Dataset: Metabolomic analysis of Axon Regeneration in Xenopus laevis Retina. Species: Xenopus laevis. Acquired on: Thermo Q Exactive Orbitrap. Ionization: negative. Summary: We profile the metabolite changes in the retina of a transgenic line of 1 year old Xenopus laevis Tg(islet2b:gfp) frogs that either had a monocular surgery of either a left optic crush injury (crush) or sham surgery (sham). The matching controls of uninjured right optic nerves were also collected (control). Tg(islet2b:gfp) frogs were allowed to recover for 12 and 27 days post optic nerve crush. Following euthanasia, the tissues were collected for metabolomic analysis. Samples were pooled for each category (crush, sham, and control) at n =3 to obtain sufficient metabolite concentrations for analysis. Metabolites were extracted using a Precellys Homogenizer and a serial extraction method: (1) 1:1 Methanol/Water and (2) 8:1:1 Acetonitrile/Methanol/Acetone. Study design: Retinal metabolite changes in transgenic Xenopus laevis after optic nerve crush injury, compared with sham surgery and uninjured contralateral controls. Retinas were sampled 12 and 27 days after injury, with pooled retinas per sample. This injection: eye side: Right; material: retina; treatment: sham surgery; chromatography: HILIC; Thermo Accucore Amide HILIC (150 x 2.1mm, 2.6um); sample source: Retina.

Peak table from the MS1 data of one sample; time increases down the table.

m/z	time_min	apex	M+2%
352.0729	0.08	5.4e4	-
248.9733	0.08	4.4e4	-
84.9894	0.08	1.9e4	-
178.8797	0.10	3.9e4	-
132.8632	0.10	9.0e3	-
123.9010	0.12	9.1e4	-
142.8957	0.12	8.9e4	-
159.8686	0.12	8.6e4	-
180.8990	0.12	6.7e4	-
244.8068	0.12	5.7e4	-
312.7315	0.12	5.4e4	-
246.8051	0.12	5.2e4	-
146.9377	0.12	4.1e4	-
125.8992	0.12	3.8e4	-
132.8693	0.12	3.7e4	-
230.7662	0.12	3.7e4	-
138.0046	0.12	2.9e4	-
232.7638	0.12	2.8e4	-
234.7614	0.12	2.8e4	-
144.8940	0.12	2.8e4	-
98.9056	0.12	2.6e4	-
144.8927	0.12	2.6e4	-
125.8980	0.12	2.3e4	-
229.7908	0.12	2.1e4	-
235.9260	0.12	2.1e4	-
189.9310	0.12	2.1e4	-
158.8700	0.12	2.0e4	-
248.8027	0.12	1.7e4	-
100.9038	0.12	1.5e4	-
336.8593	0.12	1.5e4	-
267.7483	0.12	1.3e4	-
258.9161	0.12	1.3e4	-
253.7727	0.12	1.3e4	-
165.9021	0.12	1.2e4	-
255.7705	0.12	1.2e4	-
146.8910	0.12	1.1e4	-
231.8292	0.12	1.1e4	-
233.8273	0.12	1.1e4	-
160.8670	0.12	9.8e3	-
139.8960	0.12	9.8e3	-
269.9868	0.12	9.8e3	-
237.7954	0.12	9.7e3	-
188.9326	0.12	9.6e3	-
100.9027	0.12	9.3e3	-
269.7464	0.12	7.6e3	-
239.7932	0.12	7.3e3	-
126.8800	0.12	6.6e3	-
265.7503	0.12	6.6e3	-
87.7128	0.12	6.3e3	-
225.8971	0.12	6.1e3	-
173.8283	0.12	6.0e3	-
182.8099	0.12	5.8e3	-
236.7590	0.12	5.8e3	-
187.8388	0.12	5.7e3	-
68.9944	0.13	4.8e4	-
177.8648	0.13	4.2e4	-
169.8328	0.13	3.6e4	-
167.8359	0.13	3.4e4	-
179.8618	0.13	2.4e4	-
181.8603	0.13	1.6e4	-
187.8937	0.13	1.1e4	-
179.8633	0.13	1.0e4	-
171.8298	0.13	9.1e3	-
87.7169	0.13	5.9e3	-
141.8932	0.13	5.2e3	-
189.8917	0.13	5.1e3	-
171.8313	0.15	9.3e3	-
169.8345	0.15	8.0e3	-
194.8552	0.15	5.0e3	-
164.8354	0.17	1.1e5	-
152.9246	0.17	1.3e4	-
172.1474	0.17	9.8e3	-
87.7148	0.17	8.8e3	-
173.1077	0.17	5.3e3	-
197.9226	0.17	5.2e3	-
108.9345	0.19	1.1e4	-
484.2644	0.19	1.0e4	-
265.1482	0.19	7.9e3	-
200.8714	0.19	7.3e3	-
423.2228	0.19	5.9e3	-
105.9593	0.20	1.1e5	-
232.1091	0.20	7.9e4	-
260.1408	0.20	7.7e4	-
178.8149	0.20	7.3e4	-
180.8780	0.20	6.8e4	-
158.8460	0.20	6.7e4	-
309.9587	0.20	6.6e4	-
224.8033	0.20	6.5e4	-
68.9944	0.20	6.4e4	-
594.3226	0.20	6.1e4	-
246.1249	0.20	6.0e4	-
383.1576	0.20	5.7e4	-
176.8167	0.20	5.6e4	-
328.1282	0.20	5.3e4	-
135.9701	0.20	4.9e4	-
236.0960	0.20	4.9e4	33
170.8702	0.20	4.8e4	-
256.0497	0.20	4.6e4	-
118.0036	0.20	4.4e4	-
300.0969	0.20	3.9e4	-
166.8325	0.20	3.9e4	-
194.9881	0.20	3.8e4	-
172.8672	0.20	3.6e4	-
336.0781	0.20	3.5e4	-
180.9725	0.20	3.4e4	-
177.8649	0.20	3.4e4	-
264.1358	0.20	3.2e4	-
191.8546	0.20	3.0e4	-
418.0813	0.20	3.0e4	-
218.8169	0.20	3.0e4	-
228.9940	0.20	3.0e4	-
190.0036	0.20	2.8e4	-
314.1126	0.20	2.7e4	-
165.9023	0.20	2.7e4	-
121.9121	0.20	2.6e4	-
219.0906	0.20	2.5e4	-
128.9586	0.20	2.5e4	-
226.8014	0.20	2.5e4	-
182.8961	0.20	2.4e4	-
433.2364	0.20	2.2e4	-
82.9529	0.20	2.1e4	-
321.1030	0.20	2.0e4	-
180.8118	0.20	1.9e4	-
287.1517	0.20	1.7e4	-
498.2801	0.20	1.7e4	-
423.2077	0.20	1.7e4	-
419.2207	0.20	1.6e4	-
224.0772	0.20	1.6e4	-
214.8797	0.20	1.6e4	-
387.2310	0.20	1.5e4	-
126.9349	0.20	1.5e4	-
102.9557	0.20	1.5e4	-
158.0716	0.20	1.4e4	-
312.9732	0.20	1.4e4	-
185.8652	0.20	1.4e4	-
146.9075	0.20	1.4e4	-
167.9004	0.20	1.3e4	-
180.8757	0.20	1.3e4	-
263.1153	0.20	1.3e4	-
258.0468	0.20	1.2e4	-
141.8672	0.20	1.1e4	-
123.9103	0.20	1.1e4	-
210.8837	0.20	1.1e4	-
789.4585	0.20	1.1e4	-
318.0874	0.20	1.1e4	-
238.8583	0.20	1.0e4	-
179.9022	0.20	1.0e4	-
438.2438	0.20	9.9e3	-
236.0807	0.20	9.7e3	-
316.9483	0.20	9.6e3	-
512.2956	0.20	9.5e3	-
144.0558	0.20	9.4e3	-
156.8728	0.20	9.3e3	-
128.9320	0.20	9.2e3	-
248.8871	0.20	8.4e3	-
183.9197	0.20	8.2e3	-
105.0182	0.20	7.7e3	-
161.0713	0.20	7.7e3	-
518.0748	0.20	7.7e3	-
110.9327	0.20	7.6e3	-
153.9913	0.20	7.1e3	-
161.8645	0.20	7.0e3	-
107.9551	0.20	6.8e3	-
102.9009	0.20	6.8e3	-
156.8704	0.20	6.8e3	-
309.0667	0.20	6.7e3	-
91.8758	0.20	6.6e3	-
89.0232	0.20	6.4e3	-
135.0749	0.20	6.1e3	-
400.0906	0.20	5.3e3	-
323.0140	0.20	5.2e3	-
264.9346	0.20	4.7e3	-
138.0046	0.22	8.5e4	-
220.8141	0.22	3.1e4	-
168.9887	0.24	9.3e4	-
198.8080	0.24	7.6e4	-
196.8109	0.24	6.3e4	-
250.1118	0.24	5.5e4	27
222.0802	0.24	4.8e4	-
298.9432	0.24	4.0e4	-
258.9848	0.24	3.7e4	-
422.2304	0.24	3.3e4	-
382.1638	0.24	3.1e4	-
294.9824	0.24	2.6e4	-
209.0614	0.24	2.3e4	-
112.9817	0.24	1.5e4	-
287.0782	0.24	1.5e4	-
172.0799	0.24	1.5e4	-
231.8181	0.24	1.5e4	-
443.6787	0.24	1.5e4	-
279.0560	0.24	1.4e4	-
368.0844	0.24	1.4e4	-
180.8129	0.24	1.3e4	-
180.9887	0.24	1.2e4	-
222.8111	0.24	1.2e4	-
339.2002	0.24	1.2e4	-
362.9701	0.24	9.9e3	-
172.0999	0.24	9.7e3	-
243.7552	0.24	9.7e3	-
245.9888	0.24	9.3e3	-
486.0686	0.24	9.1e3	-
432.0967	0.24	8.9e3	-
172.0760	0.24	8.7e3	-
156.0544	0.24	8.4e3	-
428.1216	0.24	7.5e3	-
228.7986	0.24	7.2e3	-
182.8739	0.24	7.0e3	-
116.0243	0.24	6.3e3	-
233.8164	0.24	6.2e3	-
130.9915	0.24	6.1e3	-
154.9228	0.24	6.0e3	-
165.8357	0.24	5.9e3	-
94.0034	0.24	5.8e3	-
172.1034	0.24	5.7e3	-
300.0315	0.24	5.6e3	-
105.9584	0.24	5.4e3	-
468.0778	0.24	5.0e3	-
254.0123	0.24	5.0e3	-
425.2047	0.24	4.7e3	-
202.8022	0.26	6.6e3	-
138.0046	0.27	4.3e4	-
68.9944	0.27	4.1e4	-
441.6816	0.27	2.2e4	-
197.8016	0.27	9.6e3	-
437.6877	0.27	9.3e3	-
131.0353	0.27	7.7e3	-
172.0656	0.27	7.3e3	-
472.0388	0.27	6.9e3	-
436.0718	0.27	6.3e3	-
215.8921	0.27	6.2e3	-
167.0046	0.27	5.4e3	-
87.7155	0.27	5.1e3	-
107.9927	0.29	2.1e4	-
789.4107	0.29	9.3e3	-
87.7136	0.29	5.7e3	-
296.9817	0.29	5.1e3	-
178.8798	0.36	7.7e4	-
193.8151	0.36	6.8e4	-
208.0588	0.36	5.4e3	-
197.8024	0.38	1.1e4	-
172.0647	0.40	4.4e3	-
156.0559	0.41	2.9e4	-
189.8575	0.41	1.6e4	-
164.0041	0.45	7.1e4	-
198.8080	0.47	5.5e4	-
144.9909	0.47	4.1e4	-
262.9762	0.47	1.3e4	-
209.0039	0.47	5.1e3	-
162.9816	0.48	8.0e4	-
168.9887	0.48	6.3e4	-
68.9944	0.48	5.4e4	-
107.9927	0.48	4.6e4	-
138.0046	0.48	4.2e4	-
194.9882	0.48	3.8e4	-
135.9700	0.48	3.6e4	-
180.9726	0.48	3.5e4	-
92.9268	0.48	2.2e4	-
94.9239	0.48	1.9e4	-
104.9527	0.48	9.4e3	-
116.0029	0.48	7.7e3	-
170.9435	0.48	7.6e3	-
232.0743	0.48	6.7e3	-
395.1760	0.48	6.6e3	-
132.8634	0.48	6.0e3	-
118.9297	0.48	5.9e3	-
226.9783	0.48	5.6e3	-
300.0315	0.48	5.3e3	-
789.4284	0.48	4.5e3	-
159.8680	0.50	3.2e4	-
116.9275	0.52	1.2e4	-
172.1105	0.52	1.1e4	-
208.0696	0.52	6.8e3	-
156.8726	0.52	5.6e3	-
345.1837	0.54	1.1e5	-
421.2271	0.54	1.0e5	-
164.0041	0.54	9.8e4	-
172.0834	0.54	8.7e4	-
148.0065	0.54	8.6e4	-
172.0841	0.54	8.2e4	-
138.8592	0.54	8.2e4	-
178.8798	0.54	7.7e4	-
198.8080	0.54	7.4e4	-
172.0912	0.54	7.0e4	-
231.0709	0.54	6.9e4	-
174.0940	0.54	6.4e4	-
187.8605	0.54	5.9e4	-
305.9636	0.54	5.8e4	-
196.8110	0.54	5.5e4	-
138.0047	0.54	5.2e4	-
236.0870	0.54	5.1e4	-
307.9610	0.54	4.9e4	-
260.1407	0.54	4.7e4	-
246.1249	0.54	4.0e4	-
137.0082	0.54	3.7e4	-
189.8576	0.54	3.5e4	-
259.8166	0.54	3.5e4	-
256.0497	0.54	3.4e4	46
206.0125	0.54	3.2e4	-
180.8990	0.54	2.8e4	-
166.8325	0.54	2.7e4	-
128.9586	0.54	2.4e4	-
172.0923	0.54	2.3e4	-
121.0033	0.54	2.2e4	-
209.8334	0.54	2.2e4	-
433.2363	0.54	2.2e4	-
441.6816	0.54	2.1e4	-
201.1223	0.54	2.0e4	-
219.0906	0.54	2.0e4	-
439.6846	0.54	1.9e4	-
321.1031	0.54	1.9e4	-
248.9606	0.54	1.9e4	-
197.8027	0.54	1.9e4	-
119.9460	0.54	1.7e4	-
287.0783	0.54	1.6e4	-
277.1309	0.54	1.6e4	-
172.0933	0.54	1.5e4	-
316.9481	0.54	1.5e4	-
249.0994	0.54	1.4e4	-
419.2207	0.54	1.4e4	-
311.1689	0.54	1.3e4	-
226.8010	0.54	1.3e4	-
132.8695	0.54	1.3e4	-
182.9880	0.54	1.2e4	-
129.9748	0.54	1.2e4	-
248.9734	0.54	1.2e4	-
241.7578	0.54	1.1e4	-
423.2076	0.54	1.1e4	-
115.0026	0.54	9.8e3	-
131.0353	0.54	9.7e3	-
405.2051	0.54	9.5e3	-
236.0807	0.54	8.9e3	-
231.9316	0.54	8.6e3	-
359.1995	0.54	8.4e3	-
373.2150	0.54	8.3e3	-
387.2309	0.54	7.7e3	-
89.0232	0.54	7.6e3	-
146.9651	0.54	7.6e3	-
392.1865	0.54	7.3e3	-
144.9765	0.54	6.9e3	-
191.8546	0.54	6.8e3	-
84.9500	0.54	6.7e3	-
195.8039	0.54	6.7e3	-
126.9040	0.54	6.7e3	-
409.1920	0.54	6.5e3	-
233.1125	0.54	6.5e3	-
308.1715	0.54	6.4e3	-
438.2436	0.54	6.4e3	-
159.8445	0.54	6.2e3	-
254.0123	0.54	5.3e3	-
165.8358	0.54	5.3e3	-
223.0834	0.54	5.3e3	-
87.7201	0.54	5.1e3	-
87.7171	0.54	5.1e3	-
247.8098	0.54	5.0e3	-
121.9430	0.54	5.0e3	-
379.1087	0.54	4.9e3	-
91.8757	0.54	4.8e3	-
170.0715	0.54	4.7e3	-
179.8409	0.54	4.7e3	-
262.1199	0.54	4.6e3	-
87.7163	0.54	4.6e3	-
254.1067	0.54	4.6e3	-
486.0687	0.54	4.4e3	-
160.0067	0.54	4.4e3	-
344.9793	0.55	3.7e4	-
258.9849	0.55	2.9e4	-
259.0013	0.55	1.9e4	-
197.8127	0.55	1.7e4	-
223.0022	0.55	6.6e3	-
208.9875	0.55	6.6e3	-
178.9767	0.59	3.2e4	-
159.8686	0.61	5.8e4	-
144.9909	0.61	3.9e4	-
135.0190	0.61	1.5e4	-
195.8055	0.61	9.0e3	-
194.9882	0.62	3.2e4	-
172.0635	0.62	6.3e3	-
131.0353	0.64	6.5e3	-
199.7994	0.64	4.7e3	-
144.9909	0.66	3.9e4	-
91.0054	0.66	5.2e3	-
178.9767	0.67	2.8e4	-
112.9824	0.67	1.6e4	-
91.0039	0.69	1.4e4	-
218.0988	0.69	4.9e3	-
68.9944	0.71	4.8e4	-
112.9866	0.71	1.4e4	-
172.0944	0.74	9.4e3	-
82.9707	0.76	9.6e4	-
102.9557	0.76	1.8e4	-
135.0190	0.76	1.6e4	-
172.0264	0.76	8.5e3	-
172.1471	0.76	6.9e3	-
104.9527	0.76	6.5e3	-
300.0315	0.76	5.4e3	-
172.1109	0.76	5.4e3	-
172.0977	0.76	5.2e3	-
512.3288	0.78	6.7e4	-
191.0000	0.78	5.9e4	-
174.0941	0.78	4.1e4	-
